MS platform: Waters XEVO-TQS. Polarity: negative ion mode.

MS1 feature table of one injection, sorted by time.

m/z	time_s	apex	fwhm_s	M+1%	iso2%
174.538	563	1.7e7	8	-	-
132.401	563	1.6e7	8	-	-
134.386	563	1.6e7	8	-	-
132.337	563	1.5e7	6	-	-
190.867	563	1.4e7	8	-	-
136.371	563	1.3e7	10	-	-
136.691	563	1.2e7	8	-	-
136.563	563	1.2e7	10	-	-
134.322	563	1.1e7	8	-	-
135.218	563	1.1e7	8	-	-
136.819	563	1.1e7	8	-	-
136.627	563	1.1e7	6	-	-
137.011	563	1.1e7	8	-	-
136.947	563	9.6e6	8	-	-
137.075	563	8.7e6	8	-	-
136.435	563	8.4e6	8	-	-
147.130	563	8.2e6	6	-	-
135.410	563	8.0e6	14	-	-
137.139	563	7.8e6	8	-	-
146.937	563	7.7e6	6	-	-
136.499	563	7.7e6	8	-	-
179.084	563	7.3e6	8	-	-
159.681	563	7.0e6	8	-	-
132.273	563	6.4e6	6	-	-
147.194	563	6.1e6	10	-	-
135.282	563	5.8e6	10	-	-
135.346	563	4.6e6	8	-	-
224.741	563	4.4e6	12	-	-
134.770	565	2.9e7	10	-	-
134.642	565	2.4e7	10	-	-
135.090	565	2.4e7	8	-	-
132.721	565	2.2e7	10	-	-
232.809	565	1.9e7	8	-	-
232.874	565	1.7e7	6	-	-
232.681	565	1.5e7	6	-	-
136.755	565	1.5e7	8	-	-
232.617	565	1.5e7	6	-	-
232.745	565	1.4e7	6	-	-
232.553	565	1.4e7	6	-	-
233.002	565	1.4e7	6	-	-
234.923	565	1.4e7	8	-	-
133.169	565	1.3e7	8	-	-
232.361	565	1.3e7	6	-	-
136.883	565	1.2e7	8	-	-
234.731	565	1.2e7	8	-	-
232.489	565	1.2e7	6	-	-
234.410	565	1.2e7	6	-	-
234.538	565	1.2e7	8	-	-
234.474	565	1.2e7	6	-	-
232.938	565	1.1e7	6	-	-
233.066	565	1.1e7	6	-	-
235.115	565	1.1e7	6	-	-
234.602	565	1.1e7	6	-	-
133.233	565	1.0e7	8	-	-
234.795	565	1.0e7	6	-	-
234.346	565	1.0e7	6	-	-
234.666	565	9.4e6	8	-	-
234.987	565	9.0e6	8	-	-
235.051	565	8.9e6	8	-	-
232.297	565	8.9e6	8	-	-
234.859	565	8.8e6	8	-	-
233.130	565	8.4e6	6	-	-
233.194	565	8.0e6	6	-	-
234.282	565	6.3e6	6	-	-
235.179	565	5.0e6	10	-	-
236.459	565	4.7e6	10	-	-
224.869	565	4.6e6	12	-	-
810.431	565	4.4e6	8	-	-
241.198	565	3.9e6	12	-	-
62.147	567	7.1e6	8	-	-
61.763	567	6.9e6	18	-	-
61.827	567	6.7e6	20	-	-
61.699	567	5.0e6	16	-	-
61.507	567	3.4e6	10	-	-
62.019	569	5.4e6	16	-	-
240.686	569	5.4e6	14	-	-
240.750	569	4.5e6	14	-	-
237.100	569	2.4e6	10	-	-
61.635	571	6.0e6	8	-	-
240.558	571	5.2e6	14	-	-
240.493	571	5.1e6	12	-	-
238.957	571	5.0e6	10	-	-
238.637	571	4.9e6	10	-	-
240.622	571	4.8e6	14	-	-
238.701	571	3.8e6	8	-	-
238.573	571	3.5e6	10	-	-
237.484	571	3.5e6	6	-	-
235.243	571	3.4e6	12	-	-
242.991	571	3.1e6	12	-	-
237.868	571	2.8e6	8	-	-
237.676	571	2.7e6	10	-	-
238.893	571	2.6e6	8	-	-
238.508	571	2.5e6	10	-	-
238.765	571	2.5e6	20	-	-
242.414	571	2.5e6	8	-	-
239.789	571	2.3e6	10	-	-
242.799	571	2.1e6	12	-	-
239.341	571	2.1e6	8	-	-
241.070	573	5.5e6	14	-	-
172.873	573	3.2e6	12	-	-
238.060	573	3.1e6	12	-	-
239.149	573	2.9e6	8	-	-
239.085	573	2.4e6	16	-	-
242.863	573	2.2e6	12	-	-
60.738	575	4.9e6	8	-	-
172.680	577	1.8e6	8	-	-
173.321	579	1.5e6	10	-	-
254.837	581	2.0e6	18	-	-
283.331	583	2.0e6	18	-	-
195.413	585	2.2e6	14	-	-
273.214	589	1.1e6	14	-	-
